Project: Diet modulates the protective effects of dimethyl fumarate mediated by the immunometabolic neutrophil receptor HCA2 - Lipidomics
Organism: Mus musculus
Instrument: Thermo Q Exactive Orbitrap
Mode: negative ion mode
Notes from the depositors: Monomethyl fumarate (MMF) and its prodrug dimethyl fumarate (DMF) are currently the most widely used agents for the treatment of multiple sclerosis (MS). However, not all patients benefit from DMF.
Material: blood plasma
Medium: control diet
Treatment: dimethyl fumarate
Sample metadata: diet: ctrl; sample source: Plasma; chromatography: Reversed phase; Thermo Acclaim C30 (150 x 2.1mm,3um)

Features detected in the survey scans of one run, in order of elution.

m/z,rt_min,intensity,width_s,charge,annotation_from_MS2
680.318,2.42,1.3e6,14,-,C32H52NNaO11P-
612.330,2.46,4.8e7,14,1,LPC 22:6; C30H50NO7P [M+HCOO]-
552.309,2.46,3.6e7,13,1,C29H47NO7P-
538.314,2.46,7.4e6,14,1,
1179.662,2.46,2.4e6,10,1,
478.293,2.46,2.1e6,14,1,C23H45NO7P-
327.232,2.46,1.8e6,14,-,
1105.647,2.46,9.3e5,8,1,
1155.661,2.50,5.0e6,10,1,
556.325,2.50,1.3e6,10,1,
588.330,2.54,1.2e8,14,1,LPC 20:4; C28H50NO7P [M+HCOO]-
1131.661,2.54,1.2e7,11,1,
524.277,2.54,6.1e6,13,1,LPE 22:6; C27H44NO7P [M-H]-
303.232,2.54,4.3e6,14,1,
582.283,2.54,3.0e6,14,1,
1674.996,2.54,1.4e6,10,1,
632.356,2.54,1.4e6,14,1,
656.318,2.54,1.3e6,13,1,C30H52NNaO11P-
528.309,2.59,6.7e7,14,1,
1107.662,2.59,2.5e7,11,1,
1626.992,2.59,5.5e6,15,1,
1650.993,2.59,3.0e6,14,1,
1175.647,2.59,1.5e6,14,1,
602.345,2.59,1.1e6,17,-,
564.330,2.64,2.6e8,14,1,C26H50NO7P [M+HCOO]-
504.309,2.64,1.2e8,14,1,C25H47NO7P-
1083.662,2.64,4.4e7,12,1,
279.232,2.64,8.9e6,14,1,
1602.991,2.64,8.9e6,12,1,
500.277,2.64,8.4e6,12,1,
558.283,2.64,3.7e6,14,1,
578.345,2.64,2.1e6,14,1,
608.356,2.64,2.1e6,17,1,
1019.610,2.64,2.1e6,14,1,
2146.316,2.64,1.9e6,12,-,
2122.316,2.64,1.9e6,10,1,
325.184,2.64,1.2e6,19,-,
1694.979,2.64,1.1e6,15,1,
554.301,2.64,9.7e5,12,-,
1151.647,2.69,3.4e6,14,1,
526.314,2.69,2.5e6,12,1,
632.317,2.69,2.2e6,20,1,C28H52NNaO11P-
1670.981,2.69,1.6e6,19,1,
476.277,2.75,9.7e6,15,1,C23H44NO7P [M-H]-
534.283,2.75,4.4e6,14,1,
995.610,2.75,2.0e6,11,-,
1219.635,2.75,8.6e5,11,-,
552.330,2.83,7.8e5,19,1,
1060.666,2.88,8.6e5,8,-,
590.346,2.92,1.2e7,14,1,LPC 20:3; C28H52NO7P [M+HCOO]-
530.324,2.92,8.5e6,11,1,C27H49NO7P-
614.346,2.92,2.3e6,23,1,LPC 22:5; C30H52NO7P [M+HCOO]-
1086.681,2.92,1.4e6,11,-,
554.324,2.92,1.4e6,11,-,
1171.635,2.96,1.1e6,24,1,
339.199,2.96,8.9e5,17,-,
608.317,3.07,2.2e6,27,1,
2163.290,3.07,8.3e5,11,1,
540.330,3.11,3.8e8,13,1,
480.309,3.11,1.3e8,13,1,C23H47NO7P-
1035.662,3.11,8.5e7,10,1,
1530.992,3.11,2.1e7,10,1,
2026.320,3.11,6.5e6,10,1,
2522.644,3.11,4.7e6,10,1,
255.233,3.11,4.7e6,13,1,
584.356,3.11,3.4e6,13,1,
554.345,3.11,3.2e6,13,1,
1103.649,3.11,3.0e6,21,1,
1598.979,3.11,2.8e6,16,1,
2094.305,3.11,1.6e6,13,1,
2590.632,3.11,1.5e6,10,1,
2052.330,3.11,1.3e6,13,1,
1079.687,3.11,1.1e6,10,-,
530.301,3.11,9.7e5,13,-,
1049.678,3.11,7.9e5,19,-,
452.277,3.19,1.0e7,13,1,
1068.721,3.19,4.1e6,11,1,
1557.007,3.19,3.7e6,16,1,
947.610,3.19,2.7e6,11,-,
1564.053,3.19,1.2e6,13,-,
616.361,3.19,9.5e5,19,-,LPC 22:4; C30H54NO7P [M+HCOO]-
1442.940,3.19,8.5e5,13,-,
573.389,3.23,2.2e7,13,1,
513.368,3.23,1.4e7,13,1,
1061.677,3.23,1.3e7,16,1,
510.283,3.23,5.8e6,10,1,
973.626,3.23,1.6e6,13,1,
1129.664,3.23,1.2e6,12,1,
1624.996,3.23,1.0e6,16,1,
512.362,3.23,9.8e5,12,-,
566.345,3.29,9.4e7,13,1,
506.324,3.29,5.4e7,12,1,
1087.693,3.29,7.7e6,12,1,
281.248,3.29,3.9e6,12,1,
1094.737,3.29,3.5e6,12,1,
572.383,3.29,1.3e6,13,-,
288.292,3.29,1.1e6,13,1,
610.371,3.29,7.6e5,13,-,
485.337,3.33,5.7e6,14,1,
634.333,3.33,1.8e6,15,1,
1155.681,3.33,1.2e6,12,1,
1006.685,3.33,1.1e6,12,-,
544.344,3.33,8.5e5,24,-,
478.293,3.38,5.1e6,14,1,
536.298,3.38,1.9e6,14,1,
592.361,3.47,2.4e6,14,1,LPC 20:2; C28H54NO7P [M+HCOO]-
532.340,3.47,1.8e6,11,1,
655.421,3.52,2.6e6,11,1,
466.330,3.57,2.4e6,14,1,C23H49NO6P-
526.351,3.57,1.9e6,14,1,C25H53NO8P-
554.346,3.62,5.6e6,14,1,
494.325,3.62,2.5e6,14,1,C24H49NO7P-
436.283,3.62,7.9e5,11,1,
492.346,3.71,1.1e6,13,1,
552.368,3.71,9.0e5,13,1,
660.168,3.71,7.8e5,20,1,
599.321,3.76,4.0e6,10,1,LPI 18:0; C27H53O12P [M-H]-
704.337,3.86,1.4e6,27,1,
1227.699,3.94,2.6e6,22,1,
1295.686,3.94,1.2e6,23,1,
636.349,3.97,4.0e6,23,1,
1751.061,3.97,1.5e6,16,1,
2274.414,3.97,9.9e5,13,1,
568.361,4.02,2.2e8,13,1,
508.340,4.02,1.3e8,10,1,
1091.725,4.02,3.9e7,10,1,
1615.086,4.02,1.1e7,10,1,
283.264,4.02,1.0e7,13,1,
1159.712,4.02,6.6e6,16,1,
1683.075,4.02,4.5e6,13,1,
2138.443,4.02,3.9e6,10,1,
2206.429,4.02,2.2e6,13,1,
612.388,4.02,1.9e6,13,1,
2661.794,4.02,1.5e6,8,1,
2729.773,4.02,1.1e6,10,1,
538.314,4.06,7.0e6,11,1,
1003.673,4.06,2.9e6,11,1,
594.377,4.06,2.9e6,11,1,LPC 20:1; C28H56NO7P [M+HCOO]-
534.356,4.06,2.4e6,11,1,
1117.741,4.06,1.1e6,11,1,
480.309,4.11,1.5e7,13,1,
583.259,4.29,7.9e5,8,1,
582.380,4.37,2.6e6,11,1,
522.358,4.37,1.8e6,11,1,C26H53NO7P-
464.316,4.40,8.1e5,9,1,C23H47NO6P-
501.316,4.57,8.8e5,14,1,
596.396,4.83,1.1e6,11,1,LPC 20:0; C28H58NO7P [M+HCOO]-
536.374,4.83,9.0e5,11,1,C27H55NO7P-
953.600,5.01,2.1e6,9,1,
669.268,5.01,1.2e6,10,1,
1021.587,5.01,1.1e6,9,1,
1089.573,5.01,8.7e5,9,1,
465.304,5.04,5.6e7,9,1,
533.292,5.04,3.6e6,10,1,
601.280,5.04,1.5e6,10,1,
550.282,5.04,1.1e6,10,1,
737.255,5.04,7.9e5,10,1,
913.586,5.19,8.0e5,9,1,
915.601,5.22,3.7e6,9,1,
961.607,5.22,9.6e5,9,1,
951.578,5.22,8.0e5,9,1,
479.321,5.33,3.6e6,9,1,
493.336,5.70,2.1e6,10,1,
762.536,5.70,1.6e6,13,1,
804.508,5.73,2.6e6,12,1,
872.496,5.73,9.9e5,12,1,
1008.470,5.73,7.3e5,12,1,
736.520,5.78,2.2e7,10,1,
940.483,5.78,8.0e5,12,1,
343.995,5.82,1.4e6,13,1,
383.190,5.82,9.5e5,6,1,
579.391,6.25,7.6e5,9,1,
604.463,6.27,1.2e6,10,1,
574.452,6.51,2.0e6,9,1,
618.478,6.69,8.5e5,11,1,
621.438,6.84,8.7e5,11,1,
483.796,6.90,1.8e6,10,-,
469.780,6.90,1.5e6,8,-,
498.783,6.90,1.5e6,8,-,
512.799,6.90,1.4e6,10,-,
352.853,6.90,1.0e6,10,-,
366.868,6.90,7.5e5,11,-,
719.535,6.92,1.2e6,11,1,SM 32:1;O2; C37H75N2O6P [M+HCOO]-
822.530,6.95,8.9e5,14,1,C44H76NO8P [M+HCOO]-
832.538,6.97,8.1e5,9,1,
764.551,7.01,5.7e6,11,1,
824.545,7.01,5.0e6,14,1,
1370.777,7.03,1.1e7,11,1,
1438.765,7.03,2.0e6,11,1,
915.599,7.03,8.8e5,11,1,
898.560,7.07,3.3e6,13,1,C50H80NO8P [M+HCOO]-
857.518,7.07,1.2e6,13,1,
848.544,7.10,5.9e6,15,1,C46H78NO8P [M+HCOO]-
618.477,7.10,9.5e5,10,1,
745.550,7.15,1.1e7,14,1,C40H78N2O8P-
685.528,7.15,4.3e6,14,1,C38H74N2O6P-
813.537,7.15,1.6e6,14,1,C41H79N2NaO10P-
881.524,7.15,1.2e6,14,1,
949.512,7.15,7.6e5,15,1,
1167.700,7.18,7.6e5,10,1,
